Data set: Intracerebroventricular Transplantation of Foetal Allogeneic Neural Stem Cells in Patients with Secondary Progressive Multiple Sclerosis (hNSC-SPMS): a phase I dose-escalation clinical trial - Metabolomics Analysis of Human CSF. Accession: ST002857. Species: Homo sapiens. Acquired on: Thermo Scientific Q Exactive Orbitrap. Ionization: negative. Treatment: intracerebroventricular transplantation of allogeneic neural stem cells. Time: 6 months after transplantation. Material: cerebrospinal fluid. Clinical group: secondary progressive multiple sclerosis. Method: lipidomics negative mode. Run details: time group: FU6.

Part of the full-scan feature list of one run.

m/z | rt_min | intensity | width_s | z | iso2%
1045.1736 | 3.30 | 2.4e4 | 9 | - | -
1174.2916 | 3.30 | 2.2e4 | 5 | - | -
224.1288 | 3.30 | 2.2e4 | 29 | - | -
228.1239 | 3.30 | 2.1e4 | 4 | - | -
507.0494 | 3.30 | 2.1e4 | 2 | - | -
241.1559 | 3.30 | 1.7e4 | 31 | - | -
343.0374 | 3.31 | 4.2e4 | 27 | - | -
187.0456 | 3.31 | 3.0e4 | 25 | - | -
1369.3510 | 3.31 | 3.0e4 | 2 | - | -
753.1954 | 3.31 | 2.9e4 | 5 | - | -
453.3953 | 3.31 | 1.6e4 | 6 | - | -
615.1608 | 3.32 | 5.3e4 | 4 | 1 | -
594.6338 | 3.32 | 4.5e4 | 6 | - | -
212.1289 | 3.32 | 4.4e4 | 39 | - | -
315.0063 | 3.32 | 2.9e4 | 20 | - | -
966.2522 | 3.32 | 2.3e4 | 3 | - | -
869.6758 | 3.32 | 2.3e4 | 6 | - | -
167.0898 | 3.32 | 1.8e4 | 28 | - | -
267.1718 | 3.32 | 1.5e4 | 28 | - | -
653.1438 | 3.32 | 1.0e5 | 5 | - | -
767.2063 | 3.32 | 6.6e4 | 5 | 1 | 47
189.0068 | 3.32 | 5.0e4 | 31 | - | -
675.1269 | 3.32 | 4.9e4 | 3 | 1 | -
329.0219 | 3.32 | 4.4e4 | 23 | - | -
764.5547 | 3.32 | 3.7e4 | 3 | - | -
878.1474 | 3.32 | 3.6e4 | 7 | 1 | -
269.0133 | 3.32 | 3.5e4 | 24 | - | -
765.1667 | 3.32 | 2.2e4 | 2 | - | -
243.9530 | 3.32 | 2.2e4 | 7 | - | -
337.2366 | 3.32 | 2.2e4 | 14 | - | -
1086.1305 | 3.32 | 1.8e4 | 12 | - | -
272.1507 | 3.32 | 1.6e4 | 14 | - | -
747.5664 | 3.33 | 8.0e4 | 4 | 1 | -
654.1448 | 3.33 | 7.4e4 | 3 | 1 | -
222.9768 | 3.33 | 7.1e4 | 25 | - | -
661.1101 | 3.33 | 4.1e4 | 3 | - | -
193.0978 | 3.33 | 3.1e4 | 42 | - | -
188.9712 | 3.33 | 3.0e4 | 31 | - | -
737.5379 | 3.33 | 2.6e4 | 2 | - | -
492.0913 | 3.33 | 2.3e4 | 7 | - | -
1029.1566 | 3.33 | 2.1e4 | 12 | - | -
829.5746 | 3.33 | 2.0e4 | 7 | - | -
534.3547 | 3.33 | 2.0e4 | 5 | - | -
300.9904 | 3.33 | 1.9e4 | 9 | - | -
223.1084 | 3.33 | 1.7e4 | 4 | - | -
563.1298 | 3.34 | 9.7e4 | 4 | 1 | 34
966.1978 | 3.34 | 7.8e4 | 16 | - | -
899.1872 | 3.34 | 7.6e4 | 5 | - | -
188.0096 | 3.34 | 4.8e4 | 21 | - | -
888.6252 | 3.34 | 2.8e4 | 3 | - | -
214.1446 | 3.34 | 2.5e4 | 44 | - | -
1044.1747 | 3.34 | 2.2e4 | 11 | - | -
237.9925 | 3.34 | 2.2e4 | 20 | - | -
1191.2816 | 3.34 | 1.7e4 | 3 | - | -
967.1964 | 3.35 | 8.3e4 | 15 | - | -
228.1603 | 3.35 | 6.7e4 | 79 | - | -
1026.1653 | 3.35 | 6.1e4 | 17 | 1 | -
790.5636 | 3.35 | 5.3e4 | 4 | 1 | -
787.5988 | 3.35 | 4.8e4 | 3 | 1 | -
864.5773 | 3.35 | 4.6e4 | 3 | - | -
563.4689 | 3.35 | 3.7e4 | 3 | - | -
739.4807 | 3.35 | 3.4e4 | 3 | - | -
776.5462 | 3.35 | 2.6e4 | 3 | - | -
757.1550 | 3.35 | 2.2e4 | 3 | - | -
192.1138 | 3.35 | 1.8e4 | 66 | - | -
657.1590 | 3.35 | 1.7e4 | 3 | - | -
172.9935 | 3.35 | 9.1e4 | 29 | - | -
669.1438 | 3.35 | 5.8e4 | 6 | 1 | -
353.3430 | 3.35 | 4.3e4 | 5 | - | -
254.9976 | 3.35 | 3.3e4 | 18 | - | -
840.5765 | 3.36 | 1.3e5 | 5 | 1 | -
826.5608 | 3.36 | 5.9e4 | 5 | 1 | -
283.0291 | 3.36 | 3.2e4 | 26 | - | -
510.1201 | 3.36 | 2.1e4 | 4 | - | -
917.2225 | 3.36 | 1.8e4 | 3 | - | -
262.1562 | 3.36 | 1.8e4 | 19 | - | -
993.1745 | 3.36 | 1.6e4 | 3 | - | -
802.5622 | 3.37 | 7.3e4 | 4 | 1 | -
900.1849 | 3.37 | 5.0e4 | 5 | 1 | -
226.1445 | 3.37 | 3.3e4 | 40 | - | -
792.5325 | 3.37 | 2.8e4 | 3 | 1 | -
819.5520 | 3.37 | 2.8e4 | 4 | - | -
238.9899 | 3.37 | 2.7e4 | 27 | - | -
843.5516 | 3.37 | 2.3e4 | 2 | - | -
994.1740 | 3.37 | 2.3e4 | 3 | - | -
204.1140 | 3.37 | 1.8e4 | 13 | - | -
219.1137 | 3.37 | 1.5e4 | 20 | - | -
194.0930 | 3.37 | 1.4e4 | 35 | - | -
1025.2546 | 3.38 | 1.2e5 | 3 | 1 | 79
236.9922 | 3.38 | 1.1e5 | 32 | - | -
1042.2440 | 3.38 | 9.7e4 | 3 | 1 | 79
1017.2242 | 3.38 | 7.7e4 | 3 | 1 | 48
1016.2262 | 3.38 | 7.2e4 | 3 | - | -
1015.2261 | 3.38 | 5.9e4 | 3 | - | -
157.0974 | 3.38 | 5.2e4 | 68 | - | -
866.5913 | 3.38 | 2.7e4 | 6 | - | -
224.1404 | 3.38 | 2.5e4 | 35 | - | -
284.1620 | 3.38 | 2.3e4 | 18 | - | -
649.5537 | 3.38 | 2.1e4 | 3 | - | -
1087.1302 | 3.38 | 1.4e4 | 5 | - | -
